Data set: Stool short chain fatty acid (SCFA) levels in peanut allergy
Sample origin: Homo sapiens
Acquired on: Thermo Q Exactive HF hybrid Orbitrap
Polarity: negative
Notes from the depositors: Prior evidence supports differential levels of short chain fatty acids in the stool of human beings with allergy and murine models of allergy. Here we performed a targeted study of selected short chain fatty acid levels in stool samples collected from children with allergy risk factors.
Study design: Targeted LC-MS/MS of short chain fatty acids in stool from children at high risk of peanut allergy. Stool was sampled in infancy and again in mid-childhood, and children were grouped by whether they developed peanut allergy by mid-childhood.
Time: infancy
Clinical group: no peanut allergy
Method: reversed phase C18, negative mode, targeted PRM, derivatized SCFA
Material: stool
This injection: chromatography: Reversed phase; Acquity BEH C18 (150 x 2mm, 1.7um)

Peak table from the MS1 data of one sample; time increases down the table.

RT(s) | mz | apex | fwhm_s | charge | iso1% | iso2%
566 | 209.833 | 1.2e4 | 10 | - | - | -
566 | 332.077 | 9.9e3 | 2 | - | - | -
566 | 411.894 | 5.8e3 | 6 | - | - | -
566 | 337.889 | 5.7e3 | 7 | - | - | -
566 | 229.937 | 5.6e3 | 6 | - | - | -
566 | 430.928 | 5.3e3 | 5 | - | - | -
566 | 209.921 | 5.3e3 | 8 | - | - | -
566 | 349.938 | 2.5e4 | 13 | - | - | -
566 | 169.833 | 1.9e4 | 10 | - | - | -
566 | 171.831 | 9.1e3 | 5 | - | - | -
566 | 325.290 | 8.1e3 | 3 | - | - | -
566 | 243.124 | 6.6e3 | 4 | - | - | -
567 | 255.822 | 1.2e4 | 10 | - | - | -
567 | 267.848 | 1.2e4 | 11 | - | - | -
567 | 387.115 | 5.3e3 | 5 | - | - | -
567 | 397.206 | 1.0e4 | 4 | - | - | -
567 | 235.862 | 9.4e3 | 9 | - | - | -
567 | 285.171 | 5.1e3 | 4 | - | - | -
567 | 369.861 | 5.1e3 | 3 | - | - | -
568 | 167.836 | 2.5e4 | 9 | - | - | -
568 | 328.183 | 1.4e4 | 12 | - | - | -
568 | 152.924 | 1.4e4 | 14 | - | - | -
568 | 297.061 | 1.4e4 | 5 | - | - | -
568 | 247.923 | 1.1e4 | 11 | - | - | -
568 | 325.080 | 9.5e3 | 10 | - | - | -
568 | 439.141 | 9.0e3 | 6 | - | - | -
568 | 244.948 | 7.7e3 | 11 | - | - | -
568 | 379.922 | 7.4e3 | 10 | - | - | -
568 | 163.940 | 6.5e3 | 2 | - | - | -
568 | 190.888 | 6.0e3 | 3 | - | - | -
568 | 172.829 | 5.7e3 | 3 | - | - | -
568 | 363.869 | 5.7e3 | 5 | - | - | -
568 | 437.071 | 5.2e3 | 3 | - | - | -
568 | 254.906 | 5.1e3 | 2 | - | - | -
568 | 241.892 | 1.8e4 | 12 | - | - | -
568 | 383.208 | 1.3e4 | 5 | - | - | -
568 | 309.880 | 9.3e3 | 11 | - | - | -
568 | 209.935 | 7.8e3 | 10 | - | - | -
568 | 327.974 | 7.6e3 | 11 | - | - | -
568 | 180.929 | 6.8e3 | 8 | - | - | -
568 | 355.122 | 2.1e4 | 6 | - | - | -
568 | 320.904 | 8.3e3 | 10 | - | - | -
568 | 463.896 | 6.1e3 | 8 | - | - | -
568 | 345.902 | 5.5e3 | 4 | - | - | -
569 | 165.894 | 8.4e3 | 10 | - | - | -
569 | 485.143 | 8.3e3 | 2 | - | - | -
569 | 253.144 | 1.2e4 | 8 | - | - | -
569 | 170.832 | 8.9e3 | 10 | - | - | -
569 | 279.955 | 7.0e3 | 10 | - | - | -
569 | 179.902 | 5.5e3 | 4 | - | - | -
569 | 490.097 | 2.5e4 | 3 | 1 | 23 | -
569 | 495.089 | 2.5e4 | 3 | - | - | -
569 | 337.202 | 9.8e3 | 4 | - | - | -
569 | 463.078 | 1.8e4 | 3 | - | - | -
569 | 328.167 | 6.9e3 | 4 | - | - | -
569 | 263.889 | 6.8e3 | 10 | - | - | -
569 | 465.075 | 6.2e3 | 2 | - | - | -
569 | 438.874 | 6.0e3 | 10 | - | - | -
569 | 275.906 | 6.0e3 | 2 | - | - | -
570 | 459.127 | 2.3e4 | 5 | - | - | -
570 | 261.851 | 1.7e4 | 12 | - | - | -
570 | 189.920 | 1.2e4 | 13 | - | - | -
570 | 227.129 | 1.1e4 | 3 | - | - | -
570 | 253.955 | 1.0e4 | 11 | - | - | -
570 | 497.349 | 1.0e4 | 2 | - | - | -
570 | 385.140 | 8.4e3 | 11 | - | - | -
570 | 339.909 | 7.1e3 | 5 | - | - | -
570 | 199.097 | 6.8e3 | 7 | - | - | -
570 | 316.906 | 5.4e3 | 2 | - | - | -
570 | 410.162 | 9.3e3 | 10 | - | - | -
570 | 323.169 | 7.5e3 | 10 | - | - | -
570 | 495.099 | 6.5e3 | 2 | - | - | -
570 | 423.146 | 6.4e3 | 2 | - | - | -
570 | 425.162 | 2.3e4 | 2 | - | - | -
570 | 299.160 | 1.9e4 | 2 | - | - | -
570 | 180.923 | 1.3e4 | 13 | - | - | -
570 | 297.243 | 1.3e4 | 5 | - | - | -
570 | 255.070 | 1.2e4 | 12 | - | - | -
570 | 469.913 | 7.5e3 | 6 | - | - | -
570 | 229.144 | 7.4e3 | 3 | - | - | -
571 | 320.891 | 1.5e4 | 13 | - | - | -
571 | 165.018 | 1.3e4 | 12 | - | - | -
571 | 154.918 | 1.2e4 | 13 | - | - | -
571 | 311.935 | 1.2e4 | 12 | - | - | -
571 | 329.838 | 8.8e3 | 11 | - | - | -
571 | 265.031 | 8.8e3 | 12 | - | - | -
571 | 174.001 | 8.1e3 | 11 | - | - | -
571 | 379.120 | 1.1e4 | 3 | - | - | -
571 | 257.914 | 2.1e4 | 14 | - | - | -
571 | 254.917 | 1.9e4 | 3 | - | - | -
571 | 339.014 | 1.7e4 | 2 | - | - | -
572 | 354.119 | 2.2e4 | 5 | - | - | -
573 | 218.982 | 1.9e4 | 27 | - | - | -
573 | 371.202 | 1.8e4 | 5 | - | - | -
573 | 185.915 | 1.8e4 | 4 | - | - | -
573 | 473.173 | 1.7e4 | 4 | - | - | -
573 | 347.050 | 2.7e4 | 4 | - | - | -
573 | 277.014 | 2.6e4 | 3 | - | - | -
573 | 375.098 | 2.5e4 | 4 | - | - | -
573 | 380.051 | 2.4e4 | 4 | - | - | -
